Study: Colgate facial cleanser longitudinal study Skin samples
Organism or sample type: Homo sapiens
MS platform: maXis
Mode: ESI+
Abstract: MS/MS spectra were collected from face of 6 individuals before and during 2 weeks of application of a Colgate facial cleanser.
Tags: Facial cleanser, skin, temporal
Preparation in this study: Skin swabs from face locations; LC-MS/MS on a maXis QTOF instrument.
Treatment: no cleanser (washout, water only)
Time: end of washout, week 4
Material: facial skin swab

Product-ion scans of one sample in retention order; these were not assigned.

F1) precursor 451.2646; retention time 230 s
[145.062] 8; [165.020] 7; [177.129] 8; [183.105] 6; [193.114] 6
[213.093] 6; [215.044] 8; [217.196] 10; [223.098] 7; [251.123] 11
[266.085] 7; [273.178] 7; [284.078] 6; [293.218] 6; [309.163] 9
[311.217] 5; [335.174] 6; [362.211] 6; [363.208] 6; [433.256] 7
[449.259] 35; [451.265] 100

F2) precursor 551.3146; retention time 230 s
[119.047] 34; [139.114] 27; [177.109] 65; [185.093] 27; [199.096] 23
[215.135] 46; [227.071] 29; [239.128] 26; [251.136] 28; [311.100] 27
[335.207] 27; [353.208] 24; [387.131] 22; [405.185] 29; [448.236] 21
[526.987] 29; [532.314] 22; [533.305] 43; [535.316] 30; [549.270] 47
[549.293] 51; [551.307] 100

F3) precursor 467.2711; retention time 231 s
[97.097] 10; [139.040] 13; [139.075] 7; [141.092] 7; [156.070] 7
[159.084] 11; [177.087] 12; [188.081] 7; [207.099] 10; [223.210] 7
[225.114] 12; [233.123] 8; [246.162] 8; [248.179] 7; [309.157] 10
[315.213] 8; [319.171] 7; [349.217] 8; [352.173] 8; [449.279] 18
[465.246] 29; [467.274] 100

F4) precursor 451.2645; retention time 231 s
[95.090] 37; [156.082] 40; [159.113] 50; [165.095] 57; [167.072] 40
[177.106] 51; [185.092] 38; [186.090] 43; [213.045] 34; [251.115] 39
[282.173] 32; [290.151] 35; [291.190] 48; [297.187] 35; [309.177] 38
[335.112] 37; [335.187] 66; [363.211] 47; [417.211] 44; [432.236] 35
[449.252] 100; [449.298] 46

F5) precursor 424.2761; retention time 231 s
[113.096] 21; [117.055] 25; [135.049] 20; [145.029] 19; [156.075] 20
[167.071] 26; [180.105] 19; [187.148] 27; [197.071] 20; [211.042] 25
[221.076] 24; [223.122] 26; [238.099] 19; [243.237] 24; [245.162] 20
[255.118] 20; [255.176] 32; [311.146] 21; [325.155] 26; [378.286] 100
[380.294] 25; [422.239] 19

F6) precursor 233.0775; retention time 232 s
[133.102] 17; [160.990] 21; [175.069] 19; [180.921] 5; [197.153] 19
[217.117] 13; [233.081] 100

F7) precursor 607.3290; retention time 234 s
[81.032] 18; [131.047] 19; [159.083] 20; [162.057] 15; [167.068] 17
[205.119] 17; [223.076] 16; [251.161] 25; [283.103] 26; [291.154] 16
[338.098] 18; [349.198] 23; [365.207] 16; [403.210] 16; [420.256] 22
[469.257] 17; [491.266] 17; [497.234] 21; [545.289] 20; [605.296] 22
[605.356] 22; [607.320] 100

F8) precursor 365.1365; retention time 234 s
[125.059] 11; [157.086] 9; [167.064] 13; [168.080] 12; [175.129] 13
[195.065] 9; [217.117] 11; [226.065] 14; [239.090] 11; [263.129] 9
[265.160] 12; [307.143] 14; [313.108] 18; [327.192] 10; [329.239] 10
[337.155] 9; [348.179] 9; [348.279] 11; [363.139] 12; [363.177] 30
[363.208] 14; [365.137] 100

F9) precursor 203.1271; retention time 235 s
[97.106] 35; [111.082] 18; [125.105] 27; [157.127] 15; [160.082] 12
[203.130] 100

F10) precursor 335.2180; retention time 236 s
[107.083] 10; [123.074] 6; [135.038] 8; [145.105] 12; [159.083] 12
[167.072] 11; [176.081] 8; [189.095] 16; [193.150] 10; [228.109] 8
[235.053] 12; [237.107] 10; [277.178] 8; [290.173] 8; [292.232] 6
[313.195] 7; [317.184] 13; [317.261] 10; [321.113] 8; [329.211] 9
[333.209] 11; [335.214] 100

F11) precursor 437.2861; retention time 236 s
[93.069] 10; [122.035] 10; [141.134] 9; [153.098] 10; [164.109] 7
[166.099] 7; [180.074] 7; [189.056] 9; [211.064] 7; [224.138] 7
[225.071] 7; [243.104] 6; [251.124] 9; [263.098] 9; [284.157] 9
[295.052] 8; [376.276] 7; [419.260] 8; [420.243] 8; [435.237] 22
[435.277] 32; [437.286] 100

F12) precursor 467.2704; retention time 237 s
[97.012] 18; [121.063] 22; [139.051] 24; [184.075] 17; [207.101] 28
[211.090] 21; [219.137] 19; [233.112] 19; [249.082] 27; [251.120] 39
[258.117] 19; [281.058] 20; [283.180] 20; [289.173] 19; [351.172] 23
[352.212] 18; [379.209] 18; [383.127] 20; [419.069] 17; [447.275] 20
[465.254] 56; [467.275] 100

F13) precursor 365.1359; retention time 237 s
[109.103] 100; [149.024] 34; [182.101] 53; [189.085] 40; [195.064] 34
[197.115] 44; [207.133] 29; [227.133] 54; [257.043] 40; [278.991] 31
[285.021] 31; [299.193] 27; [303.195] 32; [307.202] 52; [311.204] 43
[313.092] 27; [313.224] 28; [325.057] 44; [325.199] 35; [327.241] 27
[349.207] 33; [363.175] 55

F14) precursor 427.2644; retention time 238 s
[99.054] 4; [109.098] 3; [183.111] 5; [201.114] 5; [222.039] 3
[223.091] 6; [229.132] 8; [247.043] 6; [277.170] 4; [284.083] 5
[285.189] 4; [286.038] 3; [291.210] 5; [292.198] 6; [295.195] 5
[332.225] 5; [355.208] 3; [409.219] 4; [413.260] 3; [425.217] 4
[425.246] 11; [427.269] 100

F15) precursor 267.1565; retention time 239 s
[97.062] 14; [107.046] 21; [111.077] 13; [129.097] 13; [130.039] 17
[135.044] 7; [163.151] 25; [179.143] 10; [181.128] 13; [205.148] 11
[231.131] 11; [243.082] 14; [245.045] 16; [249.107] 12; [249.148] 29
[250.146] 14; [251.168] 7; [259.127] 8; [267.156] 100

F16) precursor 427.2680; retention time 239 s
[99.041] 5; [125.102] 5; [127.110] 6; [133.089] 5; [164.116] 4
[167.068] 5; [177.995] 4; [213.111] 5; [223.126] 4; [231.144] 6
[249.141] 6; [250.103] 4; [253.147] 6; [272.117] 4; [296.072] 6
[319.213] 5; [344.185] 5; [367.260] 4; [424.273] 4; [425.217] 6
[425.271] 18; [427.266] 100

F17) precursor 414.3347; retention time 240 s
[95.084] 5; [112.087] 5; [125.090] 6; [127.104] 5; [182.132] 5
[184.077] 4; [191.071] 5; [191.088] 4; [196.069] 4; [217.056] 5
[233.063] 4; [233.100] 4; [261.129] 4; [277.180] 6; [286.098] 3
[303.139] 5; [355.178] 5; [360.208] 4; [395.334] 3; [399.207] 7
[412.264] 7; [414.336] 100

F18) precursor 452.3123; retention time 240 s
[95.047] 45; [123.082] 50; [127.113] 41; [156.076] 44; [173.138] 41
[193.113] 60; [195.115] 59; [309.161] 71; [310.156] 55; [311.129] 40
[335.164] 41; [336.193] 53; [347.179] 41; [357.166] 39; [363.170] 51
[406.293] 100; [407.261] 45; [419.212] 44; [434.247] 40; [434.294] 48
[450.255] 84; [450.295] 46

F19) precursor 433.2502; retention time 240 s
[139.110] 15; [167.101] 14; [168.087] 14; [175.071] 13; [181.087] 15
[209.078] 12; [215.182] 15; [249.146] 12; [255.104] 13; [263.075] 12
[275.211] 16; [279.154] 13; [293.210] 82; [294.220] 31; [311.224] 100
[312.223] 37; [355.206] 15; [380.276] 15; [400.206] 12; [417.215] 13
[431.205] 24; [433.248] 28

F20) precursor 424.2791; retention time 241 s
[95.082] 7; [110.070] 9; [156.069] 7; [167.075] 7; [183.130] 5
[190.159] 4; [194.044] 6; [194.124] 9; [198.133] 5; [215.128] 6
[225.109] 5; [229.157] 5; [251.121] 5; [253.089] 4; [278.215] 4
[293.140] 5; [353.169] 6; [369.133] 6; [378.271] 10; [391.255] 7
[422.259] 7; [424.279] 100

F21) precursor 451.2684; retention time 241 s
[109.101] 9; [110.068] 9; [131.052] 10; [139.052] 10; [156.072] 11
[181.054] 14; [199.130] 19; [201.089] 9; [223.086] 9; [264.185] 12
[302.100] 9; [308.108] 9; [309.130] 10; [334.285] 11; [335.182] 30
[349.197] 9; [350.206] 11; [405.243] 11; [407.312] 9; [413.250] 10
[449.255] 39; [451.275] 100

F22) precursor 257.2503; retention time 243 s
[84.070] 13; [95.012] 5; [105.032] 11; [106.040] 7; [117.091] 7
[123.116] 7; [157.047] 11; [157.124] 5; [161.098] 5; [163.074] 100
[164.081] 37; [169.080] 5; [212.200] 58; [213.201] 15; [221.218] 7
[238.212] 7; [239.131] 40; [239.156] 15; [240.133] 10; [255.227] 7

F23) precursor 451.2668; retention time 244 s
[140.109] 7; [143.111] 13; [147.064] 9; [172.146] 8; [193.122] 8
[201.096] 8; [209.084] 15; [247.221] 9; [251.147] 8; [262.099] 8
[265.099] 8; [267.170] 10; [293.144] 8; [335.187] 26; [336.179] 14
[378.210] 8; [393.216] 8; [393.245] 8; [394.230] 9; [407.294] 12
[449.262] 35; [451.268] 100

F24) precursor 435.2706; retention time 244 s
[112.084] 7; [123.041] 8; [167.067] 7; [167.106] 7; [177.052] 6
[214.117] 8; [228.132] 13; [231.132] 7; [233.121] 7; [245.135] 12
[247.023] 6; [271.092] 6; [295.237] 7; [309.163] 6; [319.157] 8
[359.184] 6; [361.202] 7; [410.101] 6; [419.274] 14; [433.225] 6
[433.261] 21; [435.273] 100

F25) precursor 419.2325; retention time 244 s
[161.064] 32; [167.077] 27; [178.067] 27; [191.060] 28; [210.149] 33
[213.121] 33; [217.085] 36; [227.129] 74; [231.117] 86; [241.083] 26
[244.183] 29; [245.138] 51; [253.176] 28; [260.166] 31; [261.107] 45
[262.103] 26; [265.098] 31; [383.200] 100; [383.229] 33; [401.164] 31
[401.214] 85; [417.243] 52

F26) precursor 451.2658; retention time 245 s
[110.072] 16; [149.134] 8; [156.075] 9; [161.056] 5; [191.112] 6
[207.059] 6; [234.085] 6; [237.109] 5; [243.134] 6; [251.123] 8
[252.131] 6; [267.143] 6; [309.164] 11; [324.178] 6; [335.184] 22
[337.097] 5; [377.207] 7; [392.252] 5; [406.307] 7; [407.310] 6
[449.255] 35; [451.269] 100

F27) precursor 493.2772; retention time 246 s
[127.076] 42; [131.048] 29; [133.101] 38; [161.089] 26; [227.130] 23
[246.103] 49; [251.162] 32; [261.108] 62; [281.196] 31; [299.085] 27
[319.146] 33; [331.228] 24; [337.094] 25; [357.259] 30; [363.178] 37
[379.212] 32; [435.047] 24; [474.320] 35; [475.222] 24; [477.320] 39
[491.265] 64; [491.306] 100

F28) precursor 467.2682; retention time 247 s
[121.041] 10; [164.114] 13; [165.051] 11; [186.136] 9; [195.180] 11
[233.166] 9; [247.123] 9; [251.124] 13; [275.110] 10; [285.011] 10
[289.131] 10; [311.157] 9; [317.171] 9; [320.193] 9; [325.156] 9
[388.208] 10; [406.232] 14; [449.267] 13; [450.276] 9; [464.262] 13
[465.255] 32; [467.271] 100

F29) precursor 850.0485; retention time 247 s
[141.066] 13; [191.103] 17; [207.061] 14; [209.064] 11; [222.102] 12
[228.909] 21; [234.983] 11; [237.157] 12; [271.112] 12; [333.073] 12
[339.933] 17; [359.031] 11; [367.223] 13; [380.124] 11; [431.953] 12
[523.294] 11; [563.997] 13; [639.169] 11; [667.416] 13; [675.981] 21
[807.995] 100; [809.013] 37

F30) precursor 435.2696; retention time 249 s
[109.065] 36; [119.083] 58; [131.052] 32; [149.132] 31; [153.035] 41
[153.127] 49; [159.121] 48; [161.108] 36; [163.078] 35; [171.039] 41
[185.136] 42; [198.993] 31; [208.072] 33; [211.098] 32; [233.084] 35
[235.118] 41; [241.153] 46; [319.152] 32; [322.926] 30; [416.278] 40
[417.265] 64; [433.259] 100

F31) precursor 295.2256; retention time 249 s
[107.077] 8; [113.053] 8; [125.100] 7; [163.064] 9; [163.120] 9
[165.135] 8; [167.105] 8; [171.113] 9; [173.142] 8; [176.108] 7
[179.063] 7; [179.147] 13; [189.109] 27; [203.183] 7; [235.175] 12
[259.196] 9; [259.210] 9; [270.988] 10; [277.219] 100; [278.197] 9
[293.173] 13; [295.230] 58

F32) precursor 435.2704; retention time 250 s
[151.075] 7; [165.082] 6; [165.105] 8; [182.801] 7; [191.070] 8
[193.043] 7; [208.070] 8; [217.115] 6; [219.101] 5; [220.070] 8
[262.113] 7; [291.191] 8; [293.212] 5; [294.213] 9; [295.236] 5
[312.218] 7; [353.195] 8; [414.217] 5; [433.157] 7; [433.259] 22
[433.316] 7; [435.275] 100

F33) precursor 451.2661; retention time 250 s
[87.047] 11; [120.017] 7; [123.040] 8; [165.089] 7; [191.109] 9
[209.154] 7; [241.147] 9; [251.127] 11; [267.160] 9; [293.140] 24
[293.213] 12; [309.169] 10; [310.170] 7; [314.158] 7; [350.202] 7
[391.269] 7; [392.223] 8; [409.263] 8; [433.262] 10; [449.213] 9
[449.250] 27; [451.269] 100

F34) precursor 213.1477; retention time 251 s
[91.056] 19; [95.086] 30; [97.070] 17; [97.097] 10; [99.082] 12
[111.078] 8; [121.103] 9; [123.120] 10; [135.126] 12; [149.134] 47
[150.139] 12; [157.104] 12; [159.119] 48; [167.797] 5; [177.121] 20
[195.139] 100; [196.143] 14

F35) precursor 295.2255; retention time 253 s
[117.072] 22; [151.110] 17; [152.111] 14; [163.108] 22; [165.127] 17
[191.087] 20; [192.101] 19; [207.095] 14; [218.104] 15; [233.132] 74
[234.139] 22; [235.142] 19; [237.122] 18; [237.219] 18; [243.170] 17
[259.211] 15; [276.196] 35; [277.215] 100; [293.142] 14; [293.158] 19
[293.213] 16; [295.222] 57

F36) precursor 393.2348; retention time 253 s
[127.076] 23; [139.052] 14; [143.090] 14; [149.026] 8; [153.091] 13
[178.056] 14; [189.150] 9; [198.190] 10; [225.022] 12; [228.235] 9
[235.161] 9; [237.043] 12; [239.120] 12; [251.191] 10; [279.226] 8
[291.153] 13; [295.118] 9; [295.248] 11; [341.220] 8; [391.215] 16
[391.244] 15; [393.235] 100

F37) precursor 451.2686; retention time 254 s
[154.097] 34; [163.076] 33; [169.048] 34; [181.096] 42; [192.097] 40
[201.120] 42; [217.166] 35; [233.143] 36; [233.186] 31; [243.197] 36
[252.183] 44; [270.204] 36; [279.177] 40; [313.150] 31; [353.194] 34
[359.240] 60; [377.220] 46; [391.057] 36; [395.240] 47; [408.180] 42
[433.252] 35; [449.266] 100

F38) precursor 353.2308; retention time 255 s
[110.072] 21; [141.091] 19; [161.129] 7; [183.103] 38; [255.131] 22
[283.158] 17; [286.181] 24; [293.146] 29; [303.158] 15; [313.102] 25
[333.247] 15; [334.222] 18; [335.187] 14; [337.161] 15; [345.062] 15
[351.179] 39; [351.220] 100; [351.254] 19; [353.227] 66

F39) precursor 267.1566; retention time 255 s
[107.090] 13; [114.061] 8; [121.097] 11; [125.131] 8; [157.106] 8
[163.115] 5; [167.105] 6; [205.151] 6; [207.056] 12; [220.122] 6
[231.173] 12; [233.234] 11; [249.150] 19; [251.235] 8; [265.205] 8
[267.155] 100

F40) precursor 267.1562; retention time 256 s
[93.071] 13; [109.102] 10; [135.119] 10; [155.069] 13; [156.077] 12
[177.127] 9; [225.133] 15; [249.103] 18; [251.119] 7; [267.155] 100

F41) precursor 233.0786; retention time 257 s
[142.125] 13; [151.110] 25; [151.141] 6; [153.090] 8; [191.938] 11
[191.982] 13; [206.089] 14; [217.145] 100; [233.081] 90

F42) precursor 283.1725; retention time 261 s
[95.088] 5; [107.047] 58; [113.096] 5; [121.089] 6; [122.099] 5
[147.078] 6; [149.066] 8; [158.150] 8; [171.078] 6; [171.106] 5
[189.127] 29; [199.170] 6; [223.176] 6; [224.222] 5; [243.222] 7
[248.247] 4; [257.139] 5; [262.009] 5; [265.139] 10; [265.253] 4
[267.193] 5; [283.173] 100

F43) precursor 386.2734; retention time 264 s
[136.070] 19; [137.121] 17; [146.079] 15; [150.110] 21; [163.046] 30
[163.082] 17; [172.134] 18; [183.138] 21; [196.135] 21; [207.104] 15
[232.114] 19; [237.151] 16; [242.184] 21; [251.087] 18; [283.094] 15
[284.271] 22; [303.978] 15; [327.129] 19; [342.283] 16; [362.089] 15
[367.175] 22; [386.274] 100

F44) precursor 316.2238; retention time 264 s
[89.033] 34; [107.044] 32; [144.096] 34; [149.054] 100; [150.055] 53
[151.065] 26; [155.134] 37; [185.132] 26; [189.107] 30; [191.138] 31
[201.002] 26; [214.108] 29; [236.032] 21; [241.190] 21; [251.014] 9
[257.180] 81; [269.073] 26; [273.177] 31; [297.139] 33; [297.163] 16
[314.173] 66; [314.254] 20

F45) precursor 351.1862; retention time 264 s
[95.083] 21; [121.096] 14; [189.111] 16; [207.096] 13; [244.087] 6
[279.191] 9; [291.149] 11; [293.152] 8; [307.141] 8; [313.203] 8
[328.156] 22; [335.205] 12; [349.192] 100; [349.235] 17

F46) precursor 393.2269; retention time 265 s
[139.074] 12; [153.052] 21; [157.093] 9; [162.070] 10; [163.113] 14
[166.114] 15; [190.077] 11; [191.168] 11; [193.078] 10; [193.122] 15
[209.070] 13; [210.134] 9; [233.065] 11; [259.191] 14; [260.154] 9
[291.096] 17; [333.246] 14; [365.183] 10; [371.222] 11; [375.241] 12
[377.188] 11; [393.230] 100

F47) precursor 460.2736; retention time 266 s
[161.069] 32; [177.086] 30; [183.097] 47; [195.099] 31; [211.129] 32
[235.094] 32; [253.143] 32; [255.138] 39; [273.062] 41; [278.101] 32
[288.140] 34; [321.246] 76; [322.249] 43; [331.195] 33; [339.259] 89
[357.320] 31; [367.131] 38; [385.263] 37; [439.213] 33; [442.249] 32
[458.262] 74; [460.272] 100

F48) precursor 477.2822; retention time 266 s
[107.078] 19; [125.131] 21; [127.112] 22; [161.095] 23; [171.104] 19
[227.127] 24; [240.094] 23; [248.174] 17; [263.176] 20; [267.112] 26
[273.179] 17; [274.178] 17; [293.181] 21; [306.217] 22; [321.247] 17
[323.272] 29; [353.198] 23; [434.311] 25; [461.236] 23; [461.270] 19
[475.255] 47; [477.275] 100

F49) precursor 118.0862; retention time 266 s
[117.102] 17; [117.980] 15; [118.050] 10; [118.086] 100; [118.127] 17

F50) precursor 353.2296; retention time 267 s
[85.084] 11; [126.051] 10; [161.132] 10; [176.031] 14; [187.115] 8
[194.078] 9; [196.203] 8; [199.068] 8; [207.138] 8; [223.165] 11
[231.143] 11; [238.952] 10; [254.165] 8; [259.092] 10; [273.193] 11
[293.204] 8; [315.173] 6; [325.150] 12; [331.302] 10; [333.208] 7
[351.215] 26; [353.229] 100

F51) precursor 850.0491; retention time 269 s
[159.104] 8; [161.061] 11; [162.074] 9; [194.085] 9; [207.064] 12
[270.981] 8; [291.154] 10; [299.924] 9; [303.135] 8; [309.080] 9
[317.940] 8; [319.932] 11; [375.214] 10; [422.983] 9; [523.944] 9
[565.238] 9; [590.349] 9; [635.958] 9; [675.980] 17; [808.002] 100
[809.015] 36; [850.055] 55

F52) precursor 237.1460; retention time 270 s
[115.077] 9; [135.068] 7; [163.077] 14; [178.125] 14; [211.133] 9
[219.209] 10; [220.175] 9; [232.115] 10; [237.147] 100

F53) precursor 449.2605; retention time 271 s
[93.069] 11; [105.073] 8; [119.078] 9; [138.021] 9; [178.065] 11
[179.042] 8; [203.138] 10; [217.078] 9; [223.133] 8; [259.155] 16
[293.211] 8; [294.217] 9; [305.210] 9; [307.151] 11; [319.186] 9
[349.200] 19; [399.124] 10; [408.175] 8; [429.250] 12; [430.258] 10
[447.242] 25; [449.255] 100

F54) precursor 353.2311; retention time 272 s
[121.064] 17; [151.077] 14; [151.113] 15; [170.192] 25; [208.104] 18
[211.088] 15; [213.008] 15; [215.068] 18; [237.187] 21; [241.222] 22
[248.181] 16; [255.056] 15; [277.151] 15; [301.215] 17; [314.095] 15
[318.216] 13; [334.209] 17; [336.224] 13; [337.236] 23; [351.171] 36
[351.218] 90; [353.234] 100

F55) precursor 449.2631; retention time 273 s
[117.078] 5; [127.072] 5; [139.052] 10; [139.112] 7; [175.115] 7
[183.079] 5; [185.985] 7; [193.122] 11; [229.160] 8; [264.237] 5
[335.228] 5; [351.223] 11; [391.224] 5; [407.216] 6; [408.216] 6
[425.179] 5; [431.264] 7; [432.255] 5; [433.251] 8; [447.231] 8
[447.288] 11; [449.266] 100

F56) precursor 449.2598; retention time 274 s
[122.108] 19; [143.108] 15; [173.139] 19; [175.117] 18; [176.079] 13
[199.054] 17; [207.133] 18; [223.093] 13; [224.112] 17; [281.137] 14
[292.226] 16; [293.203] 16; [303.203] 18; [338.109] 13; [354.252] 14
[430.225] 14; [431.240] 20; [433.266] 14; [447.196] 12; [447.230] 66
[447.325] 14; [449.261] 100

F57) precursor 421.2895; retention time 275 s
[167.076] 10; [183.107] 9; [208.128] 13; [219.076] 15; [227.113] 11
[233.110] 20; [240.249] 10; [249.119] 11; [251.066] 8; [258.148] 9
[261.105] 9; [281.099] 12; [283.011] 7; [299.188] 14; [339.190] 10
[383.183] 7; [401.193] 7; [403.283] 8; [404.246] 7; [419.248] 19
[419.282] 26; [421.291] 100

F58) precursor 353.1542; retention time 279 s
[87.034] 18; [107.086] 23; [109.092] 24; [156.082] 26; [167.107] 41
[187.131] 25; [198.092] 16; [237.116] 34; [241.014] 18; [266.033] 22
[274.160] 21; [279.220] 15; [294.151] 17; [294.178] 13; [306.243] 13
[312.109] 16; [319.142] 18; [323.085] 25; [333.206] 25; [350.752] 14
[351.208] 28; [353.157] 100

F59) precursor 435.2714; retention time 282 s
[94.072] 6; [101.063] 6; [109.066] 7; [139.049] 7; [182.116] 4
[185.126] 4; [205.089] 8; [209.079] 5; [237.071] 6; [257.086] 7
[275.156] 4; [282.119] 5; [288.188] 5; [317.212] 5; [335.188] 4
[336.184] 8; [349.206] 5; [375.181] 4; [417.243] 6; [433.248] 21
[433.357] 6; [435.274] 100

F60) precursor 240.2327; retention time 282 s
[99.075] 100; [101.060] 80; [123.112] 80; [137.051] 63; [161.139] 87
[163.074] 84; [191.009] 79; [205.152] 87; [223.140] 93; [223.203] 49

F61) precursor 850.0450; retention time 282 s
[81.031] 10; [165.171] 12; [172.115] 14; [185.060] 10; [201.058] 11
[202.136] 11; [227.136] 10; [232.914] 12; [299.938] 21; [319.953] 13
[411.948] 15; [436.935] 14; [449.204] 11; [451.964] 13; [465.257] 14
[524.159] 10; [543.963] 11; [791.424] 12; [807.987] 100; [808.986] 24
[810.028] 12; [850.035] 64

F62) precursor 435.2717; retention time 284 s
[76.041] 10; [91.053] 8; [127.076] 9; [133.105] 9; [217.131] 10
[223.101] 9; [225.122] 8; [239.119] 7; [242.162] 11; [243.135] 8
[249.101] 8; [261.249] 8; [277.154] 8; [281.186] 7; [335.188] 7
[341.220] 12; [347.150] 8; [392.255] 11; [398.267] 8; [417.250] 12
[433.254] 27; [435.277] 100

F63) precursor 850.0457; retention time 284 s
[158.015] 8; [221.136] 11; [227.919] 15; [258.973] 10; [293.171] 14
[299.934] 17; [319.933] 17; [359.935] 10; [361.159] 8; [391.941] 10
[446.127] 8; [460.995] 9; [543.966] 15; [563.972] 12; [675.974] 12
[696.012] 8; [808.006] 100; [808.994] 11; [809.037] 9; [810.034] 9
[848.456] 11; [850.052] 31
